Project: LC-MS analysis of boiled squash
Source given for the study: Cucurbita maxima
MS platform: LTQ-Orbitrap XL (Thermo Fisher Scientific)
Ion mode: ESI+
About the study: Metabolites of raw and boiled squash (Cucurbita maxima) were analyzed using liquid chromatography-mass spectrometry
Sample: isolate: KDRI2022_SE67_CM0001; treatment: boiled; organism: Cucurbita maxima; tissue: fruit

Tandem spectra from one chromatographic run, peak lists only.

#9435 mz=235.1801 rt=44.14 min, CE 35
86.021 (999), 87.006 (59)

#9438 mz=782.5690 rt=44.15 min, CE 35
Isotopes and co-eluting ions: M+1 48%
502.429 (999), 721.286 (865), 520.316 (552), 722.994 (437), 723.671 (356), 521.360 (283), 720.345 (260), 503.493 (240), 724.470 (180), 553.467 (178), 518.704 (178), 500.234 (169), 763.212 (134), 708.981 (116), 764.189 (113), 600.854 (101), 522.310 (100), 684.134 (99)

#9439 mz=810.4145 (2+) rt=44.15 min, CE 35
736.524 (999), 679.781 (457), 1164.484 (248), 787.974 (167), 665.985 (148), 680.419 (140), 722.516 (140), 1221.476 (117), 1065.444 (101), 793.372 (89), 735.917 (78), 801.707 (74), 1165.487 (69), 994.361 (48), 727.994 (44)

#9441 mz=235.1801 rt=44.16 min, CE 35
86.026 (999), 87.150 (50)

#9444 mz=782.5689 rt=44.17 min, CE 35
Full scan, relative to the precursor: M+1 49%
502.336 (999), 520.144 (935), 723.704 (719), 722.102 (565), 707.900 (454), 721.167 (326), 500.218 (301), 503.375 (214), 501.692 (214), 555.126 (203), 599.332 (198), 553.573 (181), 743.174 (158), 746.561 (146), 521.198 (146), 508.178 (145), 722.854 (142), 720.239 (135)

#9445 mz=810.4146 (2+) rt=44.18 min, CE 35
736.459 (999), 679.764 (449), 1164.465 (261), 788.013 (197), 722.556 (154), 665.994 (144), 680.417 (124), 1221.426 (111), 1065.363 (101), 793.080 (76), 1165.583 (73), 801.686 (61), 994.343 (52), 728.023 (47)

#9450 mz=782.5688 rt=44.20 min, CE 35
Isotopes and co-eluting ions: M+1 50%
502.345 (999), 721.621 (466), 520.359 (423), 720.520 (333), 500.421 (299), 519.542 (164), 760.179 (160), 723.191 (146), 597.489 (142), 651.763 (138), 553.619 (135), 599.486 (123), 701.457 (115), 503.289 (112), 766.889 (99), 426.497 (98), 518.349 (90), 566.626 (87)

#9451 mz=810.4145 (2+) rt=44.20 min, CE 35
736.453 (999), 679.976 (538), 1164.497 (234), 788.038 (166), 722.568 (154), 666.013 (141), 1221.502 (113), 1065.451 (100), 1165.505 (69), 793.584 (58), 801.653 (58), 727.655 (56), 792.770 (52), 994.350 (51), 1222.513 (44)

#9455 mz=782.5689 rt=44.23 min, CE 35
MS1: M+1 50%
721.377 (999), 502.469 (795), 520.213 (597), 724.124 (376), 723.414 (342), 722.384 (310), 759.576 (271), 720.509 (270), 707.592 (192), 573.581 (166), 763.450 (140), 503.441 (140), 599.288 (139), 521.352 (123), 340.283 (122), 553.804 (120), 500.386 (118), 374.266 (109)

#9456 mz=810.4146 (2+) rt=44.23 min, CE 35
736.451 (999), 679.934 (580), 1164.480 (249), 787.994 (182), 666.013 (162), 1221.562 (129), 722.553 (128), 1065.433 (118), 793.104 (85), 1165.499 (70), 801.680 (61), 727.665 (58), 994.337 (50)

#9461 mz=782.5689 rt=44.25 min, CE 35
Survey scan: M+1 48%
502.395 (999), 721.016 (763), 723.449 (459), 554.342 (336), 503.424 (292), 520.231 (284), 500.334 (271), 724.253 (246), 719.317 (204), 709.078 (201), 722.497 (179), 518.198 (175), 505.149 (166), 572.625 (164), 664.575 (157), 707.805 (140), 721.734 (131), 521.333 (120)

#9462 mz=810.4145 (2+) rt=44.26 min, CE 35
736.453 (999), 679.969 (491), 1164.501 (263), 665.981 (156), 722.549 (133), 1221.488 (131), 787.790 (124), 1065.446 (98), 793.104 (77), 1165.494 (67), 801.658 (60), 994.336 (53), 788.516 (50), 727.609 (41)
